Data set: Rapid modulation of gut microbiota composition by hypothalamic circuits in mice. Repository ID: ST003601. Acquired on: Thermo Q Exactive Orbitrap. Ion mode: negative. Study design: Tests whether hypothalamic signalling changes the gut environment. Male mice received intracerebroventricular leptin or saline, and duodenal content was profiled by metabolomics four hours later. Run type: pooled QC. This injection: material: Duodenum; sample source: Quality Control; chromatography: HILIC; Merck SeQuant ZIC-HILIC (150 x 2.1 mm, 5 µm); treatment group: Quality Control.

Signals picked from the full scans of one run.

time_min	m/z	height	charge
30.74	150.002	4.3e4	-
30.74	74.940	2.6e4	-
30.74	322.839	2.6e4	-
30.74	176.844	2.4e4	-
30.74	347.861	2.4e4	-
30.74	175.062	2.4e4	-
30.74	198.935	2.2e4	-
30.80	91.023	2.9e4	-
30.80	219.015	2.9e4	-
30.80	112.897	2.9e4	-
30.80	135.052	1.9e4	-
30.85	156.006	1.3e5	-
30.85	200.932	3.8e4	-
30.85	121.042	3.4e4	-
30.85	171.079	3.2e4	-
30.85	124.042	2.8e4	-
30.85	193.088	2.7e4	-
30.85	208.846	2.4e4	-
30.85	119.987	2.3e4	-
30.85	128.931	2.2e4	-
30.90	82.972	4.5e5	-
30.90	125.001	5.2e4	-
30.96	183.056	6.4e4	-
30.96	253.835	4.2e4	-
30.96	215.033	4.2e4	-
30.96	177.043	2.9e4	-
30.96	157.052	2.8e4	-
30.96	168.031	2.0e4	-
30.96	82.030	1.8e4	-
31.01	112.983	7.2e4	-
31.01	84.021	2.7e4	-
31.01	101.026	2.5e4	-
31.06	66.010	4.4e5	-
31.06	91.028	1.6e5	-
31.06	61.990	5.5e4	-
31.06	99.927	3.5e4	-
31.06	224.042	2.7e4	-
31.06	192.035	2.5e4	-
31.06	204.974	2.2e4	-
31.06	127.005	2.2e4	-
31.06	337.205	2.2e4	-
31.06	423.275	2.1e4	-
31.12	293.178	4.7e4	-
31.12	171.833	2.8e4	-
31.12	145.925	2.8e4	-
31.12	172.099	2.5e4	-
31.17	209.067	3.7e4	-
31.17	350.126	3.1e4	-
31.17	94.017	2.8e4	-
31.17	94.012	2.5e4	-
31.17	182.958	2.4e4	-
31.17	203.057	2.2e4	-
31.23	137.000	5.2e4	-
31.23	117.057	2.7e4	-
31.23	113.019	2.3e4	-
31.23	266.151	1.9e4	-
31.28	182.983	4.7e5	-
31.28	327.095	2.1e4	-
31.33	146.973	5.7e4	-
31.33	195.977	3.5e4	-
31.33	127.053	2.4e4	-
31.33	211.037	2.4e4	-
31.33	189.042	1.9e4	-
31.39	125.930	3.7e5	-
31.39	228.903	4.5e4	-
31.39	156.032	1.8e4	-
31.39	112.955	1.8e4	-
31.39	84.029	1.7e4	-
31.44	90.981	1.6e5	-
31.44	123.936	3.2e4	-
31.44	187.027	3.2e4	-
31.44	98.908	2.0e4	-
31.49	94.973	3.3e4	-
31.49	143.866	2.4e4	-
31.49	165.057	2.2e4	-
31.49	62.993	1.4e4	-
31.55	91.001	6.6e5	-
31.55	91.991	3.2e4	-
31.55	133.993	2.7e4	-
31.55	193.979	2.5e4	-
31.55	182.968	2.4e4	-
31.55	155.995	2.1e4	-
31.60	228.979	7.8e4	-
31.60	183.057	6.1e4	-
31.60	137.000	6.0e4	-
31.60	229.089	3.9e4	-
31.60	247.989	3.6e4	-
31.60	167.047	3.1e4	-
31.60	168.031	2.9e4	-
31.60	164.892	2.6e4	-
31.60	62.002	2.1e4	-
31.60	98.026	1.9e4	-
31.60	327.233	1.9e4	-
31.60	167.996	1.6e4	-
31.66	140.987	7.8e4	-
31.66	200.032	3.4e4	-
31.66	229.938	2.9e4	-
31.66	192.068	2.4e4	-
31.66	219.015	2.4e4	-
31.66	162.057	2.0e4	-
